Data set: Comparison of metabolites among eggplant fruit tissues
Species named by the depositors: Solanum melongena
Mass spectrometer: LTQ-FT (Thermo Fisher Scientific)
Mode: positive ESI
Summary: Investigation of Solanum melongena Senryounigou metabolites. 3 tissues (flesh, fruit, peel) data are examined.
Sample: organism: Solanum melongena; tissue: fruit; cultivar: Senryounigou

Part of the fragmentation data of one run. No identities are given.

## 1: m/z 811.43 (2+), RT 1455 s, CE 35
308.22(4), 666.11(13), 666.97(5), 680.14(63), 681.10(12), 722.45(10), 723.22(9), 727.75(8), 736.63(100), 737.61(20), 787.89(8), 788.51(9), 789.32(4), 793.25(8), 794.68(3), 994.55(4), 1065.53(7), 1066.65(4), 1164.62(20), 1165.57(10), 1221.60(8), 1222.61(4)

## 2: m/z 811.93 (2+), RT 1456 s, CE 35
538.40(3), 666.11(14), 679.84(30), 680.50(36), 681.49(5), 722.70(14), 723.73(4), 727.58(3), 736.70(100), 737.50(21), 788.19(16), 788.93(3), 793.33(9), 994.43(3), 995.49(3), 1065.65(8), 1066.54(4), 1164.59(17), 1165.62(15), 1166.66(5), 1221.63(7), 1222.60(4)

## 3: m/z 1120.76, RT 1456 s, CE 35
486.48(6), 515.44(7), 608.71(10), 647.48(17), 648.85(21), 665.45(50), 666.41(47), 667.27(8), 860.42(14), 893.40(19), 965.93(6), 1023.39(7), 1030.69(8), 1040.61(8), 1043.88(28), 1044.63(32), 1045.53(11), 1084.62(54), 1085.49(9), 1093.79(6), 1101.80(47), 1102.62(100)

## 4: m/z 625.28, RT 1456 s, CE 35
195.18(7), 381.11(6), 382.26(3), 395.38(19), 396.25(6), 411.39(8), 412.66(4), 413.30(50), 414.29(12), 593.42(14), 594.31(6), 607.38(100), 608.47(32)

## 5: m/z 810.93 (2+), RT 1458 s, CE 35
308.30(3), 665.90(10), 666.58(11), 679.87(40), 680.58(36), 722.40(7), 723.11(7), 727.62(10), 736.62(100), 737.57(25), 788.20(19), 789.24(4), 793.20(9), 794.19(7), 994.51(4), 1065.53(8), 1066.68(5), 1164.63(17), 1165.59(14), 1166.60(4), 1221.64(9), 1222.62(6)

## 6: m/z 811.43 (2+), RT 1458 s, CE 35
308.21(3), 666.15(13), 667.11(4), 680.10(61), 681.06(14), 722.60(22), 723.64(4), 727.64(5), 736.65(100), 737.54(18), 788.15(18), 789.22(3), 793.10(9), 794.18(5), 994.56(5), 1065.58(9), 1066.63(4), 1164.61(18), 1165.59(10), 1166.69(4), 1221.65(8), 1222.62(6)

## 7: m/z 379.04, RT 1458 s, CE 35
310.00(100), 311.12(14), 312.05(25)

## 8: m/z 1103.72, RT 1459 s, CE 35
339.18(5), 485.41(8), 486.30(13), 504.34(6), 514.27(5), 607.56(15), 647.40(28), 648.35(8), 665.37(100), 666.44(44), 667.42(12), 746.34(5), 834.44(6), 859.39(6), 892.43(13), 893.49(10), 1043.48(39), 1044.52(24), 1045.51(7), 1083.70(20), 1084.63(14), 1085.75(9)

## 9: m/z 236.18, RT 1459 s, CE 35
86.11(100), 87.10(6)

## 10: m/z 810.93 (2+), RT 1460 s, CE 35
308.19(6), 666.15(29), 679.87(52), 680.57(61), 681.52(8), 722.59(27), 723.67(11), 728.37(10), 736.35(96), 737.08(100), 738.00(8), 787.87(24), 788.65(14), 793.37(10), 994.60(10), 1065.45(13), 1066.54(7), 1164.56(29), 1165.66(17), 1166.76(8), 1221.67(13), 1222.69(7)

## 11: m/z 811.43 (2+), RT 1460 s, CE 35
308.23(3), 665.89(8), 666.55(8), 680.14(59), 681.15(10), 722.68(13), 723.52(4), 727.89(7), 736.65(100), 737.62(18), 788.22(18), 789.13(4), 793.26(9), 794.18(5), 994.55(3), 1065.49(8), 1066.52(4), 1164.64(18), 1165.57(11), 1166.58(6), 1221.58(8), 1222.58(5)

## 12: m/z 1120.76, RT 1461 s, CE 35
392.54(3), 647.43(7), 648.34(9), 665.39(24), 666.50(44), 667.43(9), 812.32(6), 860.55(12), 892.38(15), 893.32(8), 960.24(4), 1043.99(22), 1044.71(29), 1045.71(4), 1059.62(5), 1083.78(4), 1084.68(37), 1085.54(5), 1100.76(7), 1101.85(34), 1102.60(100), 1103.52(10)

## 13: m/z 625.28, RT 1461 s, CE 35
195.15(5), 322.23(2), 363.48(3), 381.34(8), 395.32(16), 396.36(4), 411.42(7), 413.36(55), 414.38(11), 448.37(4), 450.41(2), 520.04(3), 593.41(14), 594.39(6), 607.30(100), 608.47(37), 609.58(3)

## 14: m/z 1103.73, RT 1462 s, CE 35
485.51(16), 486.28(11), 504.40(4), 607.48(10), 632.42(6), 647.28(21), 648.31(8), 665.34(100), 666.42(43), 667.44(8), 745.29(4), 746.41(5), 834.29(7), 891.48(5), 892.39(15), 893.46(7), 1043.48(32), 1044.51(24), 1045.54(6), 1083.65(26), 1084.66(15), 1085.77(8)

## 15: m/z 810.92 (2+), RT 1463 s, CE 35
666.13(26), 667.07(7), 680.11(100), 681.10(15), 722.67(26), 727.64(8), 728.50(5), 736.40(98), 737.13(84), 738.06(9), 788.15(27), 789.08(6), 792.85(8), 793.64(11), 994.64(5), 1065.58(13), 1066.64(10), 1164.60(32), 1165.59(17), 1166.72(7), 1221.63(12), 1222.71(10)

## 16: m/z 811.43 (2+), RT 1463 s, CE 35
666.12(26), 667.18(6), 679.91(57), 680.54(54), 681.50(8), 722.69(16), 727.70(10), 736.40(100), 737.14(89), 738.06(11), 787.90(11), 788.64(21), 793.15(12), 793.99(6), 994.55(10), 1065.58(15), 1066.59(6), 1164.57(28), 1165.57(21), 1166.65(6), 1221.61(12), 1222.64(9)

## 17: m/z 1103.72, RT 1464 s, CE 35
339.24(7), 485.25(9), 486.40(14), 487.34(4), 536.28(6), 607.39(11), 632.30(5), 647.31(19), 648.41(5), 665.35(100), 666.36(43), 667.38(13), 834.23(6), 859.47(8), 892.48(11), 893.41(8), 1043.51(33), 1044.56(22), 1045.49(10), 1083.62(21), 1084.67(13), 1085.78(5)

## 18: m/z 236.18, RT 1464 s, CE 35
86.10(100), 87.08(6), 192.22(2)

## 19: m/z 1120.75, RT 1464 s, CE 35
486.34(6), 570.78(9), 647.12(7), 648.61(6), 649.47(4), 665.41(51), 666.44(62), 773.44(6), 810.50(4), 811.78(10), 892.18(5), 893.43(33), 1044.40(86), 1046.26(4), 1068.59(4), 1075.67(4), 1084.58(53), 1085.47(7), 1087.67(5), 1101.95(100), 1102.56(90), 1103.61(6)

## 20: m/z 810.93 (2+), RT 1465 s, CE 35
666.10(17), 667.09(5), 680.15(58), 680.94(7), 681.55(4), 722.57(11), 723.38(4), 727.71(5), 736.66(100), 737.62(20), 788.14(15), 789.16(4), 793.04(4), 793.74(6), 994.39(4), 1065.55(8), 1066.61(5), 1164.57(17), 1165.63(11), 1166.65(4), 1221.62(9), 1222.65(6)

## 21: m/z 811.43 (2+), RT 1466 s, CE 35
665.87(16), 666.48(14), 667.24(7), 680.11(97), 681.13(16), 722.67(30), 723.70(7), 727.69(14), 736.35(95), 737.15(100), 738.10(10), 787.89(15), 788.61(16), 793.37(7), 794.15(9), 994.56(7), 1065.55(15), 1066.61(6), 1164.59(30), 1165.62(23), 1221.68(15), 1222.64(9)

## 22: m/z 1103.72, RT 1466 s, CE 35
339.32(5), 485.27(9), 486.39(12), 504.30(4), 536.42(3), 607.25(7), 608.42(5), 647.43(20), 648.43(7), 665.40(100), 666.39(29), 667.49(13), 891.63(5), 892.53(9), 893.42(6), 894.56(4), 1043.49(29), 1044.51(22), 1045.56(5), 1083.66(20), 1084.68(13), 1085.58(4)

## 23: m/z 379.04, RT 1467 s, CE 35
310.05(100), 311.03(13), 312.11(27)

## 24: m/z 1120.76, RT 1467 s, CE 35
486.43(9), 537.18(4), 647.34(3), 648.40(8), 665.32(59), 666.48(65), 736.82(5), 834.97(9), 878.55(4), 892.50(19), 893.54(10), 971.55(4), 1043.77(17), 1044.59(46), 1066.31(4), 1083.57(6), 1084.71(23), 1085.67(6), 1088.41(4), 1101.36(29), 1102.00(5), 1102.64(100)

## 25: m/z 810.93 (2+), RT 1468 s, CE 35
666.19(17), 671.49(3), 680.10(55), 680.95(12), 681.60(5), 722.65(12), 723.48(7), 727.76(7), 736.64(100), 737.65(21), 788.19(15), 788.93(7), 793.14(6), 994.53(5), 1065.57(8), 1066.59(4), 1164.62(18), 1165.64(12), 1166.68(4), 1221.63(7), 1222.65(8), 1223.66(3)

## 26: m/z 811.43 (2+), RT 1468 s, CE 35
439.29(4), 666.14(19), 667.09(6), 671.28(3), 680.13(61), 681.25(6), 722.64(17), 727.87(5), 736.64(100), 737.70(21), 780.57(3), 788.17(26), 792.67(3), 793.67(7), 994.60(4), 1065.60(9), 1066.64(4), 1164.56(19), 1165.53(13), 1166.63(5), 1221.67(8), 1222.64(4)

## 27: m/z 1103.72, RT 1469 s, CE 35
339.22(6), 485.32(14), 486.48(8), 487.38(4), 607.36(7), 632.23(4), 647.40(20), 648.42(8), 649.33(4), 665.37(100), 666.36(32), 667.47(8), 859.36(4), 860.38(4), 892.52(9), 893.46(6), 1043.38(33), 1044.56(17), 1045.62(6), 1083.57(19), 1084.55(12), 1085.68(6)

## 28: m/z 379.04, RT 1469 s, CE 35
309.97(100), 311.12(15), 312.11(26)

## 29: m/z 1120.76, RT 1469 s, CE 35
473.23(4), 607.61(5), 632.39(6), 647.53(5), 648.45(6), 665.33(41), 666.36(46), 722.83(5), 806.43(4), 835.82(4), 851.90(5), 859.20(4), 892.44(28), 893.50(23), 1043.31(8), 1044.44(60), 1084.47(35), 1085.21(15), 1100.41(5), 1101.55(27), 1102.60(100), 1103.83(12)

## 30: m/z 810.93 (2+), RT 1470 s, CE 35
666.11(31), 679.88(68), 680.58(40), 681.56(7), 722.47(14), 723.14(18), 728.13(6), 736.38(100), 737.00(85), 737.62(25), 788.16(30), 788.98(8), 793.29(9), 793.98(5), 994.50(8), 1065.47(11), 1066.55(5), 1164.62(30), 1165.60(19), 1166.62(5), 1221.57(11), 1222.49(9)
